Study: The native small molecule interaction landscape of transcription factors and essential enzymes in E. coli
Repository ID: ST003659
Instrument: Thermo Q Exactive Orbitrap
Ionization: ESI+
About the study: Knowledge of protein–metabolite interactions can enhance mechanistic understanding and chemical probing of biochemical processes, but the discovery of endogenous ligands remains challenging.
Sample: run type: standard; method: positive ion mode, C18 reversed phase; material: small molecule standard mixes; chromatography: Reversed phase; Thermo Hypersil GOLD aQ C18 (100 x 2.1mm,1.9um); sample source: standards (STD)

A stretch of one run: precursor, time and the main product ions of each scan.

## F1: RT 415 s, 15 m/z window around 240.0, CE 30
strong (>30%): 57.0706 58.0659 237.0790
medium (5-30%): 55.0549 67.0549 69.0706 71.0862 81.0704 83.0861 89.0602 91.0584 95.0859 107.0859 109.1015 123.1169 209.1167 223.0634 226.8934 235.1691 237.1472 238.0800 239.0710

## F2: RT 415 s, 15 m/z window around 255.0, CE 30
strong (>30%): 51.9408 55.0550 57.0707 69.0705 71.0862 81.0704 83.0861 95.0859 98.9844 109.1015 149.0232 249.1846
medium (5-30%): 67.0550 88.0761 93.0371 93.0701 97.1017 111.0442 123.1170 209.1167 218.8684 251.1271

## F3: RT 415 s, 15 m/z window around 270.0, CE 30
strong (>30%): 57.0707 69.0706 71.0862 81.0704 83.0860 85.1017 95.0859 109.1014 218.8682 270.3150
medium (5-30%): 51.9409 55.0550 67.0549 88.0762 93.0703 97.1016 107.0856 121.1013 123.1170 219.8712 220.8850 269.2267

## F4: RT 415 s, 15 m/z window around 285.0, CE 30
strong (>30%): 57.0706 69.0705 81.0704 83.0860 95.0859 149.0233 218.8686 282.2786 283.2608 284.2946
medium (5-30%): 55.0550 67.0548 71.0862 88.0762 93.0703 97.1016 107.0856 109.1014 135.1166 208.8832 220.8845 285.2992

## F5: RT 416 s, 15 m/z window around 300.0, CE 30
strong (>30%): 57.0706 69.0706 71.0863 81.0704 83.0860 93.0369 95.0859 109.1015 218.8684 299.0617 299.2940
medium (5-30%): 51.9408 55.0550 67.0549 85.1017 93.0703 97.1016 107.0859 121.1011 283.0304 298.3109 300.0622

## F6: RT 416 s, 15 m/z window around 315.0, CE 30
strong (>30%): 57.0706 77.0423 91.0579 93.0371 313.2734
medium (5-30%): 59.0319 61.0111 69.0705 71.0862 73.0474 75.0267 79.0215 81.0704 83.0860 85.1017 95.0860 97.1016 105.0735 209.1167 237.1118 312.3262 314.2765

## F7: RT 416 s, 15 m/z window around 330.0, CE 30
strong (>30%): 75.0267 93.0370 325.2917
medium (5-30%): 57.0707 69.0705 81.0705 95.0858 115.0578 297.2599 326.2943 327.2953
weak (<5%): 67.0548 71.0862 77.0422 83.0860 94.0365 98.9844 109.1012 119.0521 313.2738 315.2707 328.3391

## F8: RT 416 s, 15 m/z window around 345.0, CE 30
strong (>30%): 59.0319 75.0267 77.0423 91.0578 93.0370 329.3230 330.3258
medium (5-30%): 57.0706 61.0111 69.0706 71.0862 73.0474 79.0215 83.0861 97.1015 105.0733 111.1170 119.0888 133.1045 331.3246 341.3048 343.3391

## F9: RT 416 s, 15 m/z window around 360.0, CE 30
strong (>30%): 57.0707 71.0862 93.0370 95.0859 341.3048 353.2658
medium (5-30%): 67.0549 69.0706 75.0268 81.0704 83.0860 85.1015 90.9771 97.1016 107.0527 109.1014 123.1167 267.2683 342.3088 345.3171 353.3226 354.2678

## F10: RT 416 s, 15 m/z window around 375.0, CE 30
strong (>30%): 57.0707 75.0267 91.0581 93.0371 357.2079 369.3178
medium (5-30%): 67.0548 69.0706 71.0861 81.0704 88.0764 95.0162 95.0860 97.1014 109.1012 129.0544 329.3216 343.3377 355.0696 358.2096 372.3452 375.2185

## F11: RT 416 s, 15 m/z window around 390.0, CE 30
strong (>30%): 149.0232
medium (5-30%): 57.0706 67.0548 69.0705 71.0862 81.0704 83.0862 93.0371 95.0859 107.0527 112.1122 150.0267 167.0340 167.0551 169.0346 197.2010 383.3384 385.3353
weak (<5%): 89.0603 109.1013 123.1168 377.3538

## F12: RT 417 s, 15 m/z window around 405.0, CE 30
strong (>30%): 57.0706 69.0705 71.0862 75.0267 80.9483 81.0702 83.0861 93.0370 95.0859 107.0526 109.1013 167.0554 169.0346 183.0498 357.2087 375.2187 399.3519 400.3496 401.3422
medium (5-30%): 55.0550 89.0602 123.1168
